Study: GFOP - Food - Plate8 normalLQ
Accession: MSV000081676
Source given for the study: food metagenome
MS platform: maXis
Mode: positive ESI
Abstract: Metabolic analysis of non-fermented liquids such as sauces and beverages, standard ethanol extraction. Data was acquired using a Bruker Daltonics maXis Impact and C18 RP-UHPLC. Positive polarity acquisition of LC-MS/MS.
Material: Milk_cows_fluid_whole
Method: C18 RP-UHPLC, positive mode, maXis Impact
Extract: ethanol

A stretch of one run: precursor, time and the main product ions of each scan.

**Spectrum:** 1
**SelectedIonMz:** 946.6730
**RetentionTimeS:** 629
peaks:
	89.0600;0.042
	95.0856;0.028
	109.1028;0.045
	123.1163;0.022
	133.0866;0.146
	149.1334;0.034
	151.1113;0.025
	165.0924;0.121
	166.0919;0.039
	175.1476;0.029
	177.1127;0.056
	195.1239;0.044
	239.1462;0.044
	245.2255;0.098
	263.2368;0.125
	264.2417;0.034
	283.1749;0.034
	306.2121;0.037
	307.2635;1.000
	308.2675;0.182
	309.2771;0.073
	327.2027;0.039
	328.2212;0.025
	516.4407;0.235
	517.4450;0.125
	825.5007;0.024
	825.9986;0.024
	944.8052;0.055

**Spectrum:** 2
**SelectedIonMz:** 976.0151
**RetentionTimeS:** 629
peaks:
	89.0620;0.067
	123.1187;0.028
	133.0857;0.132
	151.1496;0.025
	165.0918;0.027
	177.1126;0.045
	189.1654;0.030
	195.1229;0.050
	239.1485;0.069
	245.2269;0.106
	246.2286;0.034
	263.2377;0.122
	264.2379;0.030
	282.2823;0.044
	283.1733;0.030
	306.2123;0.029
	306.2776;0.069
	307.2639;1.000
	308.2672;0.210
	309.2732;0.054
	575.5051;0.040
	870.0371;0.029
	903.5873;0.031
	917.3069;0.028
	917.6310;0.027
	972.1975;0.027
	972.7198;0.035
	976.0128;0.199

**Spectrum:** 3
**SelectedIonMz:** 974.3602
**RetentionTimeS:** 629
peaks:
	89.0615;0.027
	133.0869;0.119
	177.1116;0.079
	195.1240;0.057
	239.1472;0.068
	245.2257;0.077
	263.2380;0.129
	283.1751;0.044
	284.1963;0.037
	289.2516;0.030
	306.2115;0.029
	306.2754;0.040
	307.2636;1.000
	308.2683;0.214
	309.2788;0.069
	327.2012;0.027
	351.2905;0.039
	575.5101;0.027
	870.0164;0.028
	917.6392;0.031
	926.0948;0.036
	970.3434;0.044
	970.6892;0.106
	971.0128;0.057
	971.2106;0.066
	971.3459;0.039
	971.7017;0.077
	972.7058;0.034

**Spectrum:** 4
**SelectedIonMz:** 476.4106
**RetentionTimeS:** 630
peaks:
	137.0608;0.092
	151.0770;0.456
	161.0587;0.067
	165.0529;0.227
	165.0907;0.155
	167.0693;0.973
	168.0714;0.086
	175.0739;0.073
	177.0928;0.066
	179.0700;0.091
	179.1071;0.055
	181.0836;0.132
	189.0896;0.089
	191.1083;0.065
	193.0843;0.242
	203.1015;0.074
	207.1012;0.203
	208.1014;0.076
	217.1258;0.099
	221.1196;0.145
	231.1403;0.054
	235.1329;0.068
	291.2013;0.105
	403.3562;0.067
	413.3383;0.133
	428.3710;0.058
	431.3515;1.000
	432.3568;0.404

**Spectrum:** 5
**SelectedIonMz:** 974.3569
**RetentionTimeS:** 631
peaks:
	89.0614;0.074
	109.1012;0.033
	133.0868;0.132
	137.1311;0.029
	149.1318;0.029
	177.1119;0.074
	195.1211;0.048
	239.1474;0.049
	245.2268;0.080
	263.2361;0.128
	283.1756;0.058
	289.2527;0.028
	306.2789;0.039
	307.2640;1.000
	308.2679;0.231
	309.2775;0.057
	351.2883;0.049
	443.3846;0.028
	903.5768;0.030
	917.2976;0.029
	970.3418;0.060
	970.6816;0.084
	971.0104;0.062
	971.2034;0.080
	971.3420;0.033
	971.7005;0.062
	972.1993;0.055
	972.7152;0.040

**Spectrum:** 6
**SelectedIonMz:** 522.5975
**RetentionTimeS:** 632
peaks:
	165.0913;0.150
	191.1389;0.150
	270.3188;0.029
	381.3331;0.019
	522.5987;1.000

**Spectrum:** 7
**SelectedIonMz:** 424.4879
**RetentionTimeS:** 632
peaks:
	135.0817;0.097
	137.0954;0.060
	149.0942;0.064
	163.1133;0.161
	165.0903;0.651
	177.0915;0.177
	191.1067;0.082
	205.1186;0.095
	219.1325;0.076
	233.1501;0.084
	365.1059;0.120
	424.4890;1.000

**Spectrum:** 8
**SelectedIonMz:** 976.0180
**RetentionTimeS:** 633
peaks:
	89.0613;0.070
	109.1018;0.026
	121.1016;0.025
	133.0865;0.138
	151.0971;0.021
	165.0916;0.032
	175.1496;0.029
	177.1136;0.070
	195.1239;0.064
	239.1500;0.055
	245.2271;0.107
	263.2369;0.160
	281.2475;0.024
	283.1725;0.043
	284.1930;0.025
	289.2484;0.025
	306.2795;0.068
	307.2631;1.000
	308.2682;0.194
	309.2780;0.050
	351.2880;0.025
	575.5025;0.039
	599.5049;0.022
	870.0269;0.024
	903.5831;0.024
	904.0831;0.021
	972.7020;0.030
	976.0159;0.170

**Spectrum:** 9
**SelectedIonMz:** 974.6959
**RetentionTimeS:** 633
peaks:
	89.0606;0.043
	109.1029;0.033
	133.0851;0.131
	165.0911;0.034
	177.1119;0.054
	179.1425;0.028
	195.1236;0.068
	239.1483;0.041
	245.2274;0.094
	263.2388;0.199
	264.2378;0.039
	283.1753;0.055
	306.2089;0.031
	306.2780;0.033
	307.2640;1.000
	308.2663;0.176
	309.2734;0.074
	393.2094;0.026
	870.0317;0.036
	876.5981;0.030
	917.3181;0.048
	970.6900;0.057
	970.9955;0.038
	971.2118;0.056
	971.3403;0.029
	971.7074;0.045
	972.2145;0.037
	972.7064;0.029

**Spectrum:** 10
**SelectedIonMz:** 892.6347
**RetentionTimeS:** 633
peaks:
	89.0607;0.048
	109.1027;0.034
	133.0859;0.130
	144.0743;0.027
	163.1475;0.033
	165.0926;0.068
	166.0935;0.029
	175.1489;0.033
	177.1133;0.048
	195.1230;0.046
	239.1501;0.044
	245.2272;0.070
	263.2382;0.135
	289.2541;0.028
	307.2635;1.000
	308.2659;0.233
	309.2757;0.049
	311.2954;0.038
	351.2880;0.043
	429.3745;0.092
	430.3777;0.055
	466.5370;0.036
	541.3672;0.040
	821.6119;0.041
	822.6194;0.030
	884.5729;0.038
	885.0783;0.030
	892.6305;0.299

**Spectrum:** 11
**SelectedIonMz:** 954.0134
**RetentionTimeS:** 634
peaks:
	89.0617;0.059
	133.0875;0.150
	165.0921;0.053
	177.1125;0.071
	179.1076;0.038
	195.1229;0.041
	239.1496;0.059
	245.2260;0.077
	263.2372;0.175
	264.2410;0.039
	281.2466;0.031
	283.1767;0.050
	306.2112;0.032
	307.2634;1.000
	308.2675;0.208
	309.2759;0.055
	328.2220;0.035
	443.3878;0.102
	516.4409;0.191
	517.4445;0.042
	869.5305;0.031
	950.1975;0.034
	950.6855;0.038
	950.9953;0.052
	951.2012;0.050
	951.3334;0.141
	951.6588;0.102
	952.0006;0.086

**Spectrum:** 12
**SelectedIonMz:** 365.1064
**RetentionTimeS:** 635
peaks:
	365.1061;1.000

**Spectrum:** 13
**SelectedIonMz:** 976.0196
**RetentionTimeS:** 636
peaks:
	89.0615;0.038
	123.1177;0.023
	133.0861;0.135
	137.1338;0.031
	163.1459;0.028
	177.1126;0.095
	179.1465;0.026
	195.1217;0.054
	239.1496;0.048
	245.2271;0.092
	263.2384;0.126
	264.2407;0.029
	281.2486;0.025
	283.1750;0.058
	283.2649;0.028
	284.1960;0.029
	306.2112;0.024
	306.2800;0.030
	307.2638;1.000
	308.2665;0.212
	309.2719;0.051
	325.2771;0.023
	333.2744;0.024
	351.2900;0.042
	371.2296;0.022
	575.5072;0.034
	972.7239;0.032
	976.0120;0.183

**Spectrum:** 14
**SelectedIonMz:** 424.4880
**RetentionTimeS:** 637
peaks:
	137.0979;0.049
	149.0962;0.087
	163.1106;0.114
	165.0913;0.630
	175.1103;0.066
	177.0913;0.137
	191.1047;0.078
	219.1379;0.054
	365.1053;0.118
	424.4881;1.000

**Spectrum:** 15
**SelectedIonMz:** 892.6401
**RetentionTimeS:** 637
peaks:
	89.0609;0.051
	133.0871;0.101
	165.0917;0.067
	177.1123;0.049
	195.1226;0.047
	239.1470;0.036
	245.2270;0.057
	263.2374;0.133
	264.2407;0.031
	283.1751;0.043
	307.2630;1.000
	308.2673;0.191
	309.2766;0.056
	311.2923;0.028
	351.2923;0.031
	429.3742;0.073
	430.3819;0.049
	466.5317;0.036
	541.3682;0.034
	585.3912;0.030
	629.4229;0.031
	777.5872;0.033
	821.6107;0.027
	822.6242;0.023
	865.6399;0.024
	884.5806;0.023
	890.7342;0.029
	892.6331;0.313

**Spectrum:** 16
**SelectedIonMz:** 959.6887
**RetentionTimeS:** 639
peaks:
	89.0612;0.036
	133.0867;0.147
	147.1170;0.027
	163.1463;0.031
	165.0912;0.053
	177.1123;0.068
	179.1061;0.084
	195.1220;0.079
	239.1482;0.049
	245.2253;0.095
	263.2371;0.147
	264.2407;0.031
	283.1783;0.047
	284.1932;0.031
	289.2544;0.029
	306.2100;0.035
	307.2631;1.000
	308.2663;0.210
	309.2709;0.060
	443.3900;0.199
	444.3934;0.060
	516.4419;0.377
	517.4450;0.116
	530.4591;0.025
	847.5240;0.027
	848.0120;0.029
	869.5201;0.025
	875.5688;0.030

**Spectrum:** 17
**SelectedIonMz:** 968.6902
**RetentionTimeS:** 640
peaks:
	89.0604;0.045
	97.1044;0.024
	109.1015;0.033
	133.0872;0.130
	147.1149;0.024
	151.1496;0.030
	165.0923;0.031
	177.1124;0.068
	179.1440;0.021
	195.1224;0.063
	239.1459;0.057
	245.2256;0.086
	263.2367;0.141
	264.2407;0.022
	283.1777;0.033
	284.1972;0.024
	289.2536;0.022
	307.2631;1.000
	308.2664;0.226
	309.2785;0.075
	311.2906;0.022
	821.6076;0.026
	965.6667;0.045
	966.0049;0.071
	966.3337;0.058
	966.6690;0.052
	966.9992;0.038

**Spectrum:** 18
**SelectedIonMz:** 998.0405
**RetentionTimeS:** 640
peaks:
	89.0607;0.034
	109.1027;0.022
	133.0861;0.129
	137.1327;0.023
	177.1100;0.065
	179.1391;0.021
	195.1240;0.060
	221.1380;0.021
	239.1479;0.055
	245.2245;0.055
	263.2389;0.106
	264.2397;0.032
	283.1721;0.037
	284.1876;0.023
	289.2524;0.020
	307.2637;1.000
	308.2658;0.199
	309.2765;0.078
	629.4314;0.021
	745.4270;0.022
	994.6719;0.025
	994.7263;0.036
	995.0117;0.026
	995.2239;0.049
	995.3573;0.048
	995.6932;0.050
	996.0385;0.021

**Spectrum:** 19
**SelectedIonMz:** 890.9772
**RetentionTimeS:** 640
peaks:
	89.0606;0.073
	95.0852;0.027
	109.1005;0.028
	121.1011;0.027
	133.0862;0.102
	147.1156;0.026
	165.0913;0.078
	175.1467;0.031
	177.1133;0.070
	195.1241;0.057
	239.1490;0.071
	245.2263;0.082
	263.2375;0.126
	264.2424;0.034
	264.2683;0.035
	283.1754;0.044
	307.2631;1.000
	308.2676;0.227
	309.2757;0.059
	311.2942;0.036
	327.1998;0.030
	429.3741;0.081
	430.3740;0.060
	525.2807;0.026
	585.3932;0.046
	821.6145;0.033
	887.6269;0.033
	888.2905;0.045

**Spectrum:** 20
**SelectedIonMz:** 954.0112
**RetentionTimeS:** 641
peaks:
	89.0604;0.042
	95.0864;0.034
	109.1014;0.037
	133.0863;0.159
	177.1122;0.068
	179.1075;0.053
	195.1239;0.060
	239.1487;0.070
	245.2252;0.097
	263.2368;0.174
	264.2395;0.033
	306.2099;0.051
	307.2629;1.000
	308.2653;0.240
	309.2734;0.055
	443.3889;0.086
	516.4418;0.177
	517.4495;0.034
	847.5117;0.035
	848.0137;0.037
	881.5680;0.037
	950.1920;0.056
	950.6771;0.056
	950.9885;0.077
	951.1939;0.037
	951.3312;0.144
	951.6640;0.094
	952.0000;0.068

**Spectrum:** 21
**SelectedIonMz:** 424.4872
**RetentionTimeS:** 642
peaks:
	137.0946;0.047
	149.0963;0.116
	163.1107;0.102
	165.0906;0.534
	175.1126;0.071
	177.0909;0.070
	191.1064;0.083
	205.1247;0.139
	219.1392;0.101
	365.1021;0.119
	424.4874;1.000

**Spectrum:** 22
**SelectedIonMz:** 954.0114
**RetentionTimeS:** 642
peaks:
	89.0619;0.046
	109.1024;0.035
	133.0859;0.128
	175.1486;0.029
	177.1137;0.061
	179.1063;0.042
	195.1245;0.049
	239.1481;0.059
	245.2272;0.097
	263.2374;0.112
	283.1723;0.037
	284.1978;0.043
	289.2534;0.034
	306.2095;0.046
	307.2639;1.000
	308.2675;0.184
	309.2759;0.054
	443.3864;0.078
	516.4426;0.211
	847.5152;0.055
	875.5769;0.031
	950.1865;0.052
	950.7010;0.066
	950.9943;0.073
	951.3298;0.110
	951.6696;0.084
	951.9973;0.062
	952.3254;0.033

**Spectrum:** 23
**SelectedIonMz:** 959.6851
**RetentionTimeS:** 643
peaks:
	89.0603;0.037
	123.1161;0.028
	133.0861;0.157
	151.0955;0.028
	165.0920;0.037
	177.1134;0.067
	179.1070;0.114
	195.1238;0.075
	239.1496;0.067
	245.2262;0.075
	263.2360;0.161
	264.2413;0.031
	283.1767;0.037
	306.2105;0.041
	307.2631;1.000
	308.2666;0.238
	309.2722;0.045
	443.3888;0.168
	444.3928;0.052
	516.4409;0.358
	517.4430;0.128
	847.5110;0.038
	848.0208;0.034
	848.5192;0.027
	869.5323;0.027
	881.5699;0.034
	955.6718;0.031
	959.6982;0.064

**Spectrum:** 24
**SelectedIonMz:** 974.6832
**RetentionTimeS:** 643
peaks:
	89.0608;0.044
	95.0863;0.029
	109.1007;0.024
	133.0868;0.177
	144.0744;0.025
	166.0941;0.025
	177.1124;0.054
	179.1421;0.023
	195.1231;0.053
	239.1480;0.065
	245.2255;0.091
	263.2357;0.137
	283.1750;0.038
	284.1964;0.022
	289.2494;0.027
	307.2631;1.000
	308.2682;0.222
	309.2784;0.044
	328.2253;0.027
	875.5616;0.024
	903.5731;0.031
	970.6828;0.062
	971.0098;0.034
	971.2026;0.047
	971.3378;0.038
	971.7045;0.061
	972.2061;0.042
	972.7131;0.040

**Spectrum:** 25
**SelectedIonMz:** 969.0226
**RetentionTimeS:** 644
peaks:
	89.0609;0.051
	95.0857;0.035
	109.1019;0.034
	121.1013;0.026
	133.0863;0.193
	135.1156;0.024
	149.1346;0.022
	177.1131;0.062
	189.1649;0.023
	195.1208;0.066
	239.1480;0.086
	245.2260;0.089
	246.2357;0.024
	263.2386;0.169
	264.2418;0.026
	283.1768;0.040
	306.2108;0.031
	307.2639;1.000
	308.2663;0.248
	309.2747;0.087
	351.2893;0.032
	965.3239;0.023
	965.6665;0.051
	966.0025;0.052
	966.3365;0.062
	966.6577;0.041
	966.6939;0.048
	967.0050;0.037

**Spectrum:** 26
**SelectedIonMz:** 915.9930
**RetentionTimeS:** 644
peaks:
	89.0600;0.048
	95.0865;0.022
	109.1028;0.030
	123.1155;0.026
	133.0876;0.174
	135.1159;0.022
	147.1183;0.033
	151.0963;0.022
	161.1298;0.031
	165.0892;0.045
	177.1137;0.056
	195.1223;0.076
	239.1506;0.044
	245.2269;0.091
	246.2311;0.024
	263.2376;0.112
	283.1754;0.029
	289.2513;0.026
	305.2455;0.027
	307.2641;1.000
	308.2655;0.282
	309.2741;0.066
	311.2970;0.050
	743.4918;0.026
	777.5957;0.024
	821.6005;0.039
	913.6623;0.048
	914.1717;0.032

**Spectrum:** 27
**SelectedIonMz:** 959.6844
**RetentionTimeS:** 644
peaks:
	81.0702;0.028
	89.0604;0.041
	109.1022;0.029
	133.0867;0.149
	137.1341;0.033
	175.1479;0.031
	177.1116;0.076
	179.1069;0.101
	195.1233;0.069
	239.1484;0.064
	245.2253;0.067
	263.2366;0.104
	264.2394;0.038
	283.1744;0.052
	306.2113;0.029
	307.2629;1.000
	308.2665;0.195
	309.2769;0.070
	328.2185;0.027
	351.2924;0.030
	443.3888;0.151
	444.3895;0.049
	516.4416;0.351
	517.4424;0.132
	518.4479;0.031
	847.5150;0.050
	848.0153;0.054
	956.0009;0.042

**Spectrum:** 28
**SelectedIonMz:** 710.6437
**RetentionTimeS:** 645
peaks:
	133.0858;0.048
	177.1115;0.046
	189.0756;0.040
	203.0992;0.044
	245.2233;0.050
	263.2372;0.043
	264.2674;0.060
	307.2641;0.165
	308.2649;0.044
	365.1034;0.131
	427.3530;0.120
	428.3497;0.048
	429.3715;0.040
	444.3599;0.098
	454.3670;0.415
	455.3677;0.112
	573.4879;0.177
	574.4977;0.065
	693.6401;0.311
	694.6437;0.231
	695.6478;0.074
	708.5438;0.050
	710.6439;1.000

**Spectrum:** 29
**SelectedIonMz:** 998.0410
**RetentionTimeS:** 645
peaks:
	89.0612;0.053
	95.0871;0.022
	109.1012;0.025
	133.0859;0.137
	161.1323;0.026
	177.1114;0.079
	195.1241;0.038
	239.1468;0.045
	245.2260;0.063
	263.2366;0.126
	264.2402;0.023
	283.1744;0.058
	289.2563;0.027
	307.2628;1.000
	308.2657;0.200
	309.2741;0.101
	351.2932;0.023
	994.2198;0.030
	994.6996;0.030
	995.0212;0.021
	995.2241;0.033
	995.3649;0.055
	995.6898;0.045
	996.0249;0.037

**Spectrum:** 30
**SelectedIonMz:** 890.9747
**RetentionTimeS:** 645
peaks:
	89.0612;0.041
	95.0859;0.030
	109.1011;0.029
	111.1169;0.028
	121.1026;0.025
	133.0862;0.136
	137.1339;0.025
	163.1487;0.034
	165.0919;0.039
	177.1113;0.065
	195.1217;0.046
	239.1509;0.050
	245.2253;0.082
	263.2374;0.102
	264.2414;0.033
	283.1755;0.050
	307.2639;1.000
	308.2668;0.238
	309.2744;0.077
	311.2961;0.026
	351.2898;0.033
	429.3730;0.079
	430.3800;0.046
	541.3726;0.030
	699.4730;0.024
	821.6149;0.044
	884.5787;0.027
	887.6035;0.033

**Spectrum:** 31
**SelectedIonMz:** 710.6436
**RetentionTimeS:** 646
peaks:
	201.0917;0.053
	268.2973;0.050
	307.2603;0.150
	365.1038;0.179
	427.3445;0.175
	428.3544;0.108
	444.3632;0.133
	454.3697;0.385
	455.3767;0.175
	573.4897;0.210
	692.6536;0.081
	693.6448;0.572
	694.6475;0.234
	708.4915;0.080
	710.6442;1.000

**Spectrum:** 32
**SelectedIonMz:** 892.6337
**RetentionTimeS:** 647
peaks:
	89.0605;0.049
	95.0854;0.025
	109.1023;0.031
	133.0878;0.137
	149.1348;0.030
	165.0925;0.040
	177.1120;0.057
	195.1217;0.061
	239.1484;0.050
	245.2275;0.074
	263.2372;0.102
	283.1776;0.031
	307.2628;1.000
	308.2678;0.196
	309.2764;0.071
	311.2974;0.040
	327.2045;0.033
	351.2920;0.025
	429.3746;0.066
	430.3773;0.031
	541.3715;0.030
	585.3961;0.038
	699.4426;0.025
	821.6119;0.039
	822.6130;0.026
	865.6365;0.033
	885.0798;0.026
	892.6292;0.314

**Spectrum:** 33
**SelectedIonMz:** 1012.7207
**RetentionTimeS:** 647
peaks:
	81.0704;0.025
	89.0605;0.044
	109.1057;0.038
	133.0869;0.115
	134.0898;0.020
	137.1337;0.028
	151.0947;0.020
	177.1129;0.075
	195.1207;0.033
	239.1497;0.039
	245.2253;0.086
	263.2369;0.156
	281.2508;0.027
	283.1800;0.036
	283.2637;0.036
	307.2628;1.000
	308.2674;0.213
	309.2773;0.116
	351.2847;0.027
	789.4440;0.028
	1008.6813;0.021
	1009.6962;0.027
	1010.0301;0.029
	1010.3519;0.023
	1010.6877;0.036
	1011.0430;0.033
	1012.7297;0.063

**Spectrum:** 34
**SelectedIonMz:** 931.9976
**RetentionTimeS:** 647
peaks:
	89.0613;0.049
	95.0860;0.030
	109.1019;0.033
	123.1155;0.049
	133.0866;0.165
	137.1317;0.023
	147.1164;0.027
	163.1492;0.022
	165.0894;0.032
	177.1140;0.083
	179.1810;0.022
	195.1222;0.042
	221.1391;0.024
	239.1481;0.045
	245.2259;0.086
	263.2364;0.144
	264.2415;0.028
	283.1713;0.037
	306.2104;0.025
	307.2634;1.000
	308.2667;0.210
	309.2749;0.056
	311.2953;0.024
	327.1960;0.032
	328.2233;0.022
	351.2874;0.023
	794.4783;0.024
	931.9865;0.151

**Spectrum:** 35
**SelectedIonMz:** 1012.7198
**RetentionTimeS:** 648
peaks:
	89.0605;0.040
	95.0866;0.020
	109.1024;0.020
	123.1175;0.022
	133.0866;0.123
	151.0982;0.022
	177.1124;0.065
	195.1221;0.025
	239.1470;0.032
	245.2260;0.077
	263.2366;0.109
	264.2404;0.024
	283.1754;0.042
	289.2511;0.030
	307.2637;1.000
	308.2676;0.245
	309.2755;0.075
	351.2898;0.022
	789.4449;0.031
	1010.0307;0.048
	1010.3707;0.036
	1010.7057;0.033
	1011.0349;0.021
	1012.7289;0.045

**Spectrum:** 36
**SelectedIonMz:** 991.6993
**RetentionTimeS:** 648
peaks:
	81.0713;0.024
	89.0605;0.058
	133.0858;0.127
	137.1331;0.020
	161.1345;0.029
	177.1097;0.061
	195.1205;0.061
	239.1508;0.036
	245.2263;0.067
	263.2364;0.125
	283.1786;0.032
	289.2512;0.028
	307.2628;1.000
	308.2653;0.181
	309.2781;0.058
	327.2054;0.028
	989.7133;0.064
	990.0042;0.021
	991.6899;0.032

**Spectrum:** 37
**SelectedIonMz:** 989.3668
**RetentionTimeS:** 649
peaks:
	89.0607;0.035
	95.0867;0.040
	97.1019;0.025
	109.1015;0.027
	111.1196;0.021
	133.0864;0.150
	163.1483;0.033
	177.1114;0.093
	195.1216;0.063
	239.1482;0.045
	245.2276;0.065
	261.2212;0.020
	263.2345;0.116
	264.2380;0.031
	283.1788;0.035
	307.2630;1.000
	308.2666;0.187
	309.2771;0.068
	351.2923;0.024
	569.3202;0.020
	745.4128;0.028
	985.3608;0.044
	985.6864;0.039
	986.0173;0.028

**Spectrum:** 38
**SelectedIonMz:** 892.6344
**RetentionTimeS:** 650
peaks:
	89.0608;0.049
	95.0859;0.033
	109.0992;0.025
	133.0863;0.120
	149.1310;0.034
	163.1497;0.034
	165.0914;0.031
	177.1128;0.086
	195.1217;0.036
	239.1462;0.050
	245.2267;0.080
	263.2360;0.071
	264.2401;0.025
	283.1753;0.060
	307.2631;1.000
	308.2657;0.213
	309.2749;0.058
	351.2884;0.035
	429.3726;0.069
	430.3811;0.039
	585.3943;0.040
	630.4277;0.026
	777.5842;0.028
	821.6105;0.063
	822.6164;0.028
	865.6488;0.032
	885.0771;0.027
	892.6281;0.330

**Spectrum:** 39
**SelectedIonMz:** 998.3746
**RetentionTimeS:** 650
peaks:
	89.0614;0.040
	95.0860;0.022
	131.0719;0.021
	133.0863;0.125
	151.0958;0.020
	177.1140;0.072
	195.1207;0.041
	239.1512;0.035
	245.2257;0.067
	246.2318;0.021
	263.2368;0.110
	264.2403;0.025
	283.1701;0.040
	284.1902;0.021
	289.2523;0.026
	307.2636;1.000
	308.2678;0.247
	309.2744;0.063
	613.3418;0.023
	994.6735;0.022
	994.7299;0.028
	995.0216;0.035
	995.2280;0.031
	995.3531;0.052
	995.7068;0.039
	996.0219;0.028

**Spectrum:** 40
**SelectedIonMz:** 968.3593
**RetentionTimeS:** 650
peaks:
	89.0610;0.044
	123.1164;0.030
	133.0869;0.127
	147.1200;0.023
	151.1492;0.023
	165.0894;0.024
	177.1119;0.077
	193.1589;0.023
	195.1232;0.061
	239.1482;0.064
	245.2254;0.124
	263.2368;0.154
	264.2412;0.031
	283.1762;0.042
	284.1958;0.030
	289.2516;0.022
	307.2633;1.000
	308.2673;0.222
	309.2744;0.063
	351.2898;0.042
	821.6116;0.029
	865.6386;0.036
	875.5698;0.021
	964.9890;0.029
	965.6729;0.057
	966.0066;0.073
	966.3390;0.073
	966.6756;0.049

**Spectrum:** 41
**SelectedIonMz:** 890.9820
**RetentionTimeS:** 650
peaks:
	89.0612;0.091
	123.1163;0.034
	133.0870;0.135
	149.1361;0.032
	165.0927;0.033
	166.0934;0.030
	177.1117;0.068
	195.1238;0.042
	239.1480;0.061
	245.2276;0.079
	263.2374;0.095
	264.2424;0.047
	283.1758;0.035
	307.2634;1.000
	308.2669;0.238
	309.2764;0.075
	311.2926;0.034
	327.1992;0.038
	351.2903;0.032
	429.3750;0.045
	430.3802;0.035
	541.3727;0.036
	585.4000;0.044
	821.6112;0.049
	865.6423;0.041
	884.5782;0.034
	887.6260;0.052
	887.9558;0.034

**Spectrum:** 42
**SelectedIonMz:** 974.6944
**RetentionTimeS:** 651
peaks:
	81.0706;0.022
	89.0610;0.039
	133.0880;0.129
	163.1488;0.030
	166.0930;0.026
	177.1142;0.055
	189.1630;0.026
	195.1213;0.061
	221.1408;0.021
	239.1497;0.049
	245.2249;0.079
	263.2367;0.101
	264.2383;0.032
	283.1732;0.042
	284.1976;0.029
	289.2552;0.031
	306.2054;0.029
	307.2637;1.000
	308.2683;0.228
	309.2756;0.063
	701.3965;0.021
	970.6791;0.057
	971.0172;0.034
	971.2018;0.046
	971.3499;0.023
	971.7029;0.083
	972.2056;0.024
	972.7164;0.023

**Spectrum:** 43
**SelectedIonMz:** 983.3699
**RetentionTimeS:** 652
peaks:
	89.0608;0.023
	95.0867;0.034
	109.1033;0.023
	133.0859;0.136
	149.1324;0.037
	151.0969;0.022
	177.1126;0.065
	195.1206;0.047
	239.1506;0.051
	245.2271;0.093
	263.2379;0.139
	264.2402;0.027
	283.1741;0.025
	289.2533;0.021
	305.2452;0.022
	307.2635;1.000
	308.2673;0.204
	309.2741;0.099
	310.2808;0.023
	351.2943;0.025
	861.0311;0.020
	979.9862;0.022
	980.3467;0.052
	980.7014;0.083
	981.0227;0.092
	981.2128;0.039
	981.3559;0.038
	981.7216;0.143

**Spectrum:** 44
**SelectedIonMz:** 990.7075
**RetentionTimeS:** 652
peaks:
	89.0614;0.040
	133.0862;0.120
	177.1127;0.081
	179.1424;0.020
	195.1217;0.063
	239.1480;0.033
	245.2266;0.088
	263.2378;0.124
	264.2396;0.030
	283.1750;0.040
	283.2652;0.025
	289.2527;0.023
	305.2489;0.024
	307.2627;1.000
	308.2660;0.193
	309.2789;0.068
	333.2781;0.026

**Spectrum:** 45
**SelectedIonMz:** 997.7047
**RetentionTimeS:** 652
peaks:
	89.0612;0.044
	95.0869;0.022
	133.0857;0.134
	151.0983;0.022
	177.1111;0.049
	195.1212;0.037
	239.1476;0.046
	245.2278;0.068
	246.2303;0.028
	263.2362;0.132
	264.2409;0.024
	283.1729;0.034
	283.2579;0.030
	289.2524;0.024
	307.2627;1.000
	308.2686;0.234
	309.2777;0.075
	327.2061;0.023
	351.2865;0.022
	611.4148;0.021
	787.5213;0.023
	994.2031;0.027
	994.6555;0.024
	994.7180;0.025
	995.0139;0.028
	995.2288;0.036
	995.3568;0.063
	995.6869;0.054

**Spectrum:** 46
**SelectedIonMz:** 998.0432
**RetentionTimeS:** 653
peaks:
	89.0622;0.041
	95.0872;0.026
	109.1025;0.023
	133.0860;0.140
	177.1111;0.054
	195.1229;0.043
	221.1376;0.022
	239.1482;0.050
	245.2241;0.075
	263.2368;0.125
	264.2411;0.022
	283.1755;0.039
	289.2516;0.027
	305.2490;0.021
	306.2078;0.023
	307.2635;1.000
	308.2661;0.224
	309.2756;0.083
	310.2762;0.029
	327.2015;0.026
	351.2890;0.023
	994.7230;0.055
	995.0186;0.050
	995.2422;0.048
	995.3582;0.064
	995.6957;0.062
	996.0341;0.046
	996.3518;0.033

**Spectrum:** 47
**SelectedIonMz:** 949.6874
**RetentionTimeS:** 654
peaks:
	89.0608;0.041
	109.1019;0.027
	123.1172;0.026
	133.0857;0.130
	137.1325;0.026
	163.1485;0.028
	165.0895;0.044
	177.1125;0.061
	195.1230;0.064
	239.1492;0.052
	245.2268;0.087
	263.2365;0.128
	283.1748;0.029
	289.2527;0.028
	305.2499;0.028
	307.2630;1.000
	308.2677;0.244
	309.2783;0.067
	516.4377;0.025
	517.4455;0.049
	946.1962;0.030
	946.3239;0.161
	946.6556;0.161
	946.9933;0.139
	947.3284;0.105
	947.6592;0.067
	948.0020;0.039
	949.6916;0.141

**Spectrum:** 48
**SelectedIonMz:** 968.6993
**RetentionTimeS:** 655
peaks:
	89.0606;0.066
	109.1023;0.027
	121.1026;0.022
	133.0863;0.135
	137.1353;0.027
	151.1011;0.025
	161.1341;0.024
	165.0920;0.023
	175.1504;0.026
	177.1141;0.067
	195.1235;0.058
	239.1486;0.058
	245.2275;0.076
	246.2331;0.027
	263.2359;0.123
	264.2406;0.027
	283.1738;0.034
	283.2645;0.026
	307.2630;1.000
	308.2671;0.240
	309.2758;0.091
	821.6064;0.023
	865.6354;0.024
	904.0742;0.024
	965.6634;0.051
	965.9984;0.085
	966.3378;0.068
	966.6766;0.048

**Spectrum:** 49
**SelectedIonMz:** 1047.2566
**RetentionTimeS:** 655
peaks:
	89.0622;0.034
	133.0871;0.081
	177.1130;0.063
	195.1230;0.022
	239.1481;0.032
	245.2263;0.074
	263.2370;0.115
	264.2378;0.026
	283.1755;0.027
	283.2619;0.022
	289.2551;0.021
	307.2632;1.000
	308.2663;0.230
	309.2767;0.079
	310.2822;0.025
	789.4406;0.026
	833.4700;0.052
	834.4852;0.027
	1043.3859;0.043
	1043.7167;0.082
	1044.0538;0.072
	1044.3943;0.046
	1044.7273;0.037
	1047.2524;0.168

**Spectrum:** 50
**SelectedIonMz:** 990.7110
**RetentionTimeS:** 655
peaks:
	89.0609;0.045
	95.0868;0.023
	109.1020;0.026
	133.0852;0.128
	137.1326;0.023
	147.1159;0.026
	161.1335;0.039
	177.1136;0.059
	195.1226;0.072
	239.1488;0.057
	245.2263;0.072
	263.2371;0.118
	264.2398;0.046
	283.1740;0.042
	283.2633;0.029
	284.1968;0.023
	307.2633;1.000
	308.2673;0.231
	309.2786;0.099
	310.2810;0.020
	333.2780;0.020
	351.2924;0.027
	745.4224;0.021

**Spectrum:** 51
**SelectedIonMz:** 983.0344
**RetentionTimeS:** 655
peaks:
	89.0598;0.049
	109.1020;0.032
	133.0863;0.130
	137.1298;0.030
	151.0990;0.028
	177.1121;0.040
	195.1241;0.045
	239.1503;0.042
	245.2267;0.063
	263.2361;0.111
	283.1750;0.043
	283.2646;0.032
	289.2554;0.024
	307.2637;1.000
	308.2669;0.235
	309.2755;0.084
	351.2872;0.039
	978.9876;0.020
	979.3252;0.021
	979.6434;0.029
	979.9796;0.032
	980.2062;0.023
	980.3414;0.048
	980.6863;0.102
	981.0117;0.059
	981.2133;0.065
	981.3555;0.049
